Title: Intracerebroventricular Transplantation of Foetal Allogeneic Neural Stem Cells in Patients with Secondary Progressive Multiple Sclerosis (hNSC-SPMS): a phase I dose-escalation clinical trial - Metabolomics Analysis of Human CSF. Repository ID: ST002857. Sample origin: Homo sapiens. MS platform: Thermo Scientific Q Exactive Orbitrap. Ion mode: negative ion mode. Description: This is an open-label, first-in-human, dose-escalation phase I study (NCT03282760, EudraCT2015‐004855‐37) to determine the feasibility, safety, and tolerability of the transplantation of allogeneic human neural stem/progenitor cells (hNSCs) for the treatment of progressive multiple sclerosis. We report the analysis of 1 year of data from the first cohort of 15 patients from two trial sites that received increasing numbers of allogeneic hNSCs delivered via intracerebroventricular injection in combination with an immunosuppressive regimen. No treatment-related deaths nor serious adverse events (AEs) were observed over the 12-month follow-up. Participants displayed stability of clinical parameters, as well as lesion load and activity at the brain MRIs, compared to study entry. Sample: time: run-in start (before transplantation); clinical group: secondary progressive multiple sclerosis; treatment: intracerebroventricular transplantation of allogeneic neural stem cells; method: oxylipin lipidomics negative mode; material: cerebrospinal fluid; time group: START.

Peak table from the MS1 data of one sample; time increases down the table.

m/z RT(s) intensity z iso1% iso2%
281.010 129 1.4e5 - - -
382.005 129 1.0e5 1 26 -
220.976 129 9.2e4 - - -
243.124 129 7.3e4 - - -
267.964 129 6.8e4 - - -
223.974 129 5.1e4 - - -
307.932 129 4.9e4 - - -
304.933 129 4.3e4 - - -
289.906 129 3.6e4 - - -
499.950 129 3.5e4 - - -
271.119 129 3.2e4 - - -
584.139 129 2.8e4 - - -
229.011 129 2.6e4 - - -
335.889 129 2.4e4 - - -
305.969 129 2.1e4 - - -
441.959 129 2.1e4 - - -
212.045 129 2.1e4 - - -
313.129 129 2.0e4 - - -
264.966 130 2.8e5 - - -
255.011 130 2.3e5 - - -
211.046 130 2.1e5 - - -
431.961 130 1.5e5 1 22 -
307.948 130 1.3e5 - - -
451.988 130 9.4e4 1 31 -
310.931 130 9.1e4 - - -
247.963 130 8.2e4 - - -
253.015 130 6.8e4 - - -
419.977 130 5.9e4 - - -
227.016 130 5.5e4 - - -
308.931 130 5.0e4 - - -
355.047 130 4.8e4 - - -
375.053 130 4.6e4 - - -
407.984 130 4.1e4 - - -
225.113 130 3.6e4 - - -
511.117 130 3.5e4 - - -
311.960 130 3.4e4 - - -
265.966 130 3.2e4 - - -
326.926 130 3.0e4 - - -
306.931 130 2.9e4 - - -
329.161 130 2.6e4 - - -
312.934 130 2.4e4 - - -
421.974 130 2.4e4 - - -
256.934 130 2.4e4 - - -
496.014 130 2.3e4 - - -
262.970 130 2.1e4 - - -
327.145 130 2.0e4 - - -
501.087 130 2.0e4 - - -
267.124 130 2.0e4 - - -
381.027 130 2.0e4 - - -
299.935 130 1.2e5 - - -
307.984 130 9.8e4 - - -
227.093 130 5.0e4 - - -
278.994 130 5.0e4 - - -
273.135 130 3.4e4 - - -
169.086 130 3.3e4 - - -
291.903 130 2.3e4 - - -
279.031 130 2.2e4 - - -
324.925 130 2.0e4 - - -
541.266 131 5.1e4 1 33 -
137.023 131 3.5e4 - - -
154.995 131 2.3e4 - - -
315.929 131 2.1e4 - - -
307.968 131 3.5e4 - - -
183.102 131 3.4e4 - - -
285.135 131 2.7e4 - - -
375.166 131 2.0e4 - - -
281.969 131 5.5e4 - - -
241.108 131 4.4e4 - - -
211.097 131 3.2e4 - - -
197.082 131 2.6e4 - - -
315.145 131 2.4e4 - - -
118.926 132 7.6e4 - - -
168.989 132 2.4e4 - - -
145.086 132 5.9e4 - - -
407.208 132 3.3e4 - - -
185.100 132 3.0e4 - - -
422.071 132 2.6e4 - - -
199.097 133 5.2e4 - - -
348.034 133 3.1e4 - - -
275.151 133 2.0e4 - - -
138.019 134 6.5e4 - - -
214.145 135 7.2e4 - - -
213.113 135 5.1e4 - - -
539.250 135 4.0e4 - - -
299.150 135 3.2e4 - - -
125.096 135 2.5e4 - - -
141.055 135 2.3e4 - - -
185.042 135 2.8e4 - - -
335.917 135 2.0e4 - - -
646.132 135 2.0e4 - - -
187.097 135 2.4e5 - - -
277.016 135 2.2e5 - - -
535.997 135 2.0e5 1 40 28
226.006 135 1.9e5 - - -
242.038 135 1.8e5 - - -
339.956 135 1.7e5 - - -
227.004 135 1.4e5 - - -
329.927 135 1.4e5 1 16 48
343.962 135 1.2e5 - - -
279.013 135 1.0e5 - - -
291.016 135 9.2e4 - - -
296.959 135 9.1e4 - - -
311.003 135 7.3e4 - - -
222.683 135 6.9e4 - - -
340.965 135 6.4e4 - - -
459.999 135 5.1e4 - - -
298.954 135 3.9e4 - - -
285.003 135 3.9e4 - - -
507.960 135 3.5e4 - - -
342.964 135 3.4e4 - - -
324.992 135 3.2e4 - - -
333.933 135 3.1e4 - - -
278.015 135 2.8e4 - - -
331.071 135 2.7e4 - - -
365.904 135 2.6e4 - - -
335.961 135 2.6e4 - - -
323.962 135 2.5e4 - - -
323.885 135 2.2e4 - - -
311.150 135 2.2e4 - - -
371.171 135 2.2e4 - - -
671.100 135 2.2e4 - - -
104.953 135 2.0e4 - - -
287.045 136 1.6e5 - - -
243.036 136 1.5e5 - - -
485.978 136 8.2e4 - - -
118.926 136 7.0e4 - - -
309.014 136 5.2e4 - - -
209.079 136 5.2e4 - - -
331.009 136 4.7e4 - - -
257.103 136 4.4e4 - - -
297.956 136 3.4e4 - - -
283.087 136 3.2e4 - - -
572.112 136 3.0e4 - - -
344.961 136 2.8e4 - - -
365.944 136 2.6e4 - - -
391.073 136 2.4e4 - - -
332.935 136 2.2e4 - - -
216.966 136 2.2e4 - - -
171.946 136 2.1e4 - - -
364.946 136 2.1e4 - - -
313.166 136 2.1e4 - - -
756.075 136 2.0e4 - - -
188.100 136 2.8e4 - - -
197.118 136 2.2e4 - - -
223.377 137 6.6e4 - - -
374.045 137 2.4e4 - - -
333.963 137 2.2e4 - - -
647.129 137 2.1e4 - - -
235.926 137 6.7e4 - - -
179.936 137 2.3e4 - - -
171.102 138 2.1e5 1 11 -
283.155 138 2.6e4 - - -
341.161 138 1.9e4 - - -
239.129 138 1.9e4 - - -
153.091 138 3.8e4 - - -
269.140 138 2.2e4 - - -
168.102 138 3.8e4 - - -
171.019 138 3.5e4 - - -
179.071 138 2.6e4 - - -
147.029 139 2.0e4 - - -
341.065 139 4.8e4 - - -
363.024 139 4.4e4 - - -
576.116 139 4.3e4 - - -
487.183 139 3.7e4 - - -
279.109 139 2.1e4 - - -
297.075 139 2.6e5 1 10 40
364.022 139 9.2e4 - - -
150.988 139 7.9e4 - - -
406.021 139 7.2e4 - - -
361.024 139 6.5e4 - - -
506.037 139 5.9e4 1 36 -
351.130 139 5.0e4 - - -
323.054 139 4.8e4 - - -
551.148 139 4.5e4 1 42 -
435.082 139 3.8e4 - - -
405.192 139 3.7e4 - - -
329.176 139 3.5e4 - - -
243.088 139 3.4e4 - - -
500.090 139 3.1e4 - - -
305.088 139 2.5e4 - - -
432.009 139 2.5e4 - - -
315.083 139 2.4e4 - - -
431.011 139 2.2e4 - - -
365.020 139 2.1e4 - - -
351.068 139 1.9e4 - - -
301.006 140 1.5e5 - - -
303.145 140 4.2e4 - - -
329.073 140 3.6e4 - - -
239.090 140 3.4e4 - - -
302.005 140 3.1e4 - - -
395.992 140 2.9e4 - - -
385.963 140 2.4e4 - - -
329.086 140 2.3e4 - - -
303.003 140 2.2e4 - - -
300.026 140 8.6e4 - - -
301.023 140 6.9e4 - - -
259.083 140 4.8e4 - - -
353.014 140 2.9e4 - - -
282.995 140 2.6e4 - - -
292.995 141 2.5e4 - - -
139.907 141 2.3e4 - - -
239.949 141 2.1e4 - - -
257.140 142 6.1e4 - - -
218.982 142 2.1e5 - - -
407.208 142 1.6e5 1 23 -
331.192 142 2.2e4 - - -
245.140 144 3.5e4 - - -
428.093 144 2.1e4 - - -
411.158 144 1.8e5 1 22 31
149.060 144 2.1e4 - - -
235.944 145 6.1e4 - - -
206.972 145 2.9e4 - - -
465.213 145 2.1e4 - - -
200.858 145 1.9e4 - - -
240.064 145 7.2e4 - - -
232.988 145 2.8e4 - - -
202.108 145 1.9e4 - - -
226.006 145 1.9e5 - - -
242.038 145 1.7e5 - - -
227.004 145 1.4e5 - - -
243.036 145 1.3e5 - - -
343.962 145 1.2e5 - - -
331.009 145 1.0e5 - - -
385.962 145 9.2e4 1 18 -
375.933 145 7.9e4 - - -
222.680 145 7.6e4 - - -
365.904 145 7.6e4 - - -
340.964 145 7.5e4 - - -
287.045 145 7.3e4 - - -
485.978 145 6.6e4 - - -
118.926 145 6.2e4 - - -
309.014 145 5.4e4 - - -
367.901 145 5.3e4 - - -
283.086 145 5.2e4 - - -
279.013 145 4.5e4 - - -
383.982 145 3.4e4 - - -
342.964 145 3.3e4 - - -
459.999 145 3.1e4 - - -
377.930 145 3.0e4 - - -
756.074 145 2.7e4 - - -
333.933 145 2.6e4 - - -
335.961 145 2.4e4 - - -
411.950 145 2.4e4 - - -
507.960 145 2.4e4 - - -
178.948 145 2.4e4 - - -
329.928 145 2.3e4 - - -
197.081 145 2.1e4 - - -
291.016 146 1.7e5 - - -
277.016 146 1.0e5 - - -
357.008 146 9.6e4 - - -
145.930 146 3.5e4 - - -
344.961 146 3.0e4 - - -
331.071 146 2.9e4 - - -
292.016 146 2.6e4 - - -
269.034 146 2.4e4 - - -
330.936 146 2.4e4 - - -
359.005 146 2.0e4 - - -
300.026 146 1.4e5 - - -
301.023 146 9.6e4 - - -
227.129 146 4.7e4 - - -
292.995 146 2.3e4 - - -
185.118 146 1.1e5 - - -
223.375 146 7.6e4 - - -
446.085 146 4.5e4 - - -
645.131 146 3.1e4 - - -
353.014 146 2.9e4 - - -
367.014 146 2.5e4 - - -
493.070 146 2.5e4 - - -
270.079 147 1.7e5 1 18 -
226.997 147 3.1e4 - - -
403.197 147 2.1e4 - - -
327.974 147 3.4e4 - - -
229.069 147 2.0e4 - - -
201.113 148 1.5e5 - - -
223.094 148 2.7e4 - - -
289.166 148 2.5e4 - - -
303.003 149 2.4e4 - - -
301.006 149 1.6e5 - - -
302.005 149 3.4e4 - - -
285.090 149 2.9e4 - - -
282.995 149 2.6e4 - - -
228.160 150 9.5e4 1 15 -
375.025 150 2.7e4 - - -
159.102 150 7.4e4 - - -
339.920 151 2.4e4 - - -
239.129 151 2.1e4 - - -
300.026 151 9.8e4 - - -
301.023 151 7.6e4 - - -
353.014 151 2.7e4 - - -
367.014 151 2.6e4 - - -
397.889 154 2.0e4 - - -
118.926 154 6.0e4 - - -
409.223 154 2.0e4 - - -
182.118 154 2.0e4 - - -
417.213 155 3.9e4 - - -
156.998 155 2.9e4 - - -
359.150 155 2.1e4 - - -
287.150 156 3.0e4 - - -
180.973 156 1.1e5 - - -
152.034 156 2.3e4 - - -
487.255 157 5.4e4 - - -
127.039 157 3.0e4 - - -
180.923 158 2.8e4 - - -
309.102 158 5.8e4 - - -
166.923 158 3.8e4 - - -
253.955 158 3.6e4 - - -
221.983 158 2.3e4 - - -
200.880 158 1.9e4 - - -
271.155 159 5.7e4 - - -
193.090 159 2.7e4 - - -
287.045 159 3.1e5 - - -
242.038 159 2.4e5 1 11 -
211.046 159 2.2e5 - - -
243.036 159 1.8e5 - - -
168.999 159 1.2e5 - - -
118.926 159 6.5e4 - - -
151.987 159 6.3e4 - - -
152.985 159 4.7e4 - - -
277.016 159 4.1e4 - - -
288.044 159 4.0e4 - - -
152.967 159 3.8e4 - - -
343.962 159 3.7e4 - - -
289.041 159 3.5e4 - - -
385.962 159 3.4e4 - - -
239.903 159 3.3e4 - - -
257.176 159 3.1e4 - - -
411.239 159 2.6e4 - - -
340.964 159 2.4e4 - - -
213.025 159 2.4e4 - - -
309.014 159 2.0e4 - - -
160.975 159 1.9e4 - - -
178.977 160 9.2e4 - - -
285.171 160 2.1e4 - - -
194.093 160 1.9e4 - - -
303.989 160 1.1e5 - - -
297.147 160 4.8e4 - - -
127.039 160 2.7e4 - - -
237.111 160 2.0e4 - - -
215.129 161 1.2e5 1 13 -
208.061 162 2.3e4 - - -
249.978 162 1.8e5 - - -
355.176 162 2.4e4 - - -
243.070 162 5.5e4 - - -
339.182 163 2.5e4 - - -
127.039 164 2.5e4 - - -
223.375 164 2.3e4 - - -
303.181 165 2.8e4 - - -
222.679 165 2.2e4 - - -
431.229 166 1.2e5 1 21 -
453.211 166 2.3e4 - - -
245.083 166 4.1e4 - - -
148.949 167 2.1e4 - - -
118.926 167 6.3e4 - - -
152.978 167 5.1e4 - - -
161.893 168 4.2e4 - - -
127.039 168 2.4e4 - - -
226.966 168 2.0e4 - - -
310.164 168 1.2e5 1 14 -
264.158 168 4.6e4 - - -
300.135 168 3.4e4 - - -
225.149 168 2.5e4 - - -
166.050 168 2.3e4 - - -
237.044 169 3.6e4 - - -
226.987 169 7.4e4 - - -
300.026 171 1.7e5 - - -
301.023 171 1.1e5 - - -
345.032 171 5.0e4 - - -
367.014 171 4.9e4 - - -
353.014 171 4.2e4 - - -
355.011 171 2.0e4 - - -
226.007 171 2.0e4 - - -
255.160 172 2.5e4 - - -
223.376 172 2.4e4 - - -
239.445 172 1.9e4 - - -
127.039 172 2.7e4 - - -
173.030 172 2.4e4 - - -
222.679 172 2.0e4 - - -
166.086 173 3.3e4 - - -
301.166 173 2.4e4 - - -
159.893 173 6.6e4 - - -
251.096 173 4.6e4 - - -
181.897 173 2.0e4 - - -
127.039 174 2.6e4 - - -
304.040 178 4.0e4 - - -
269.140 178 1.9e4 - - -
239.445 180 2.1e4 - - -
221.082 180 3.1e5 1 14 -
289.070 180 6.8e4 - - -
273.171 180 5.7e4 - - -
116.920 180 4.6e4 - - -
223.376 180 2.7e4 - - -
377.004 181 2.9e4 - - -
304.965 181 2.7e4 - - -
222.679 181 2.0e4 - - -
302.005 182 9.0e4 - - -
303.003 182 6.5e4 - - -
347.011 182 5.3e4 - - -
282.995 182 5.1e4 - - -
595.121 182 3.2e4 - - -
211.133 182 2.8e4 - - -
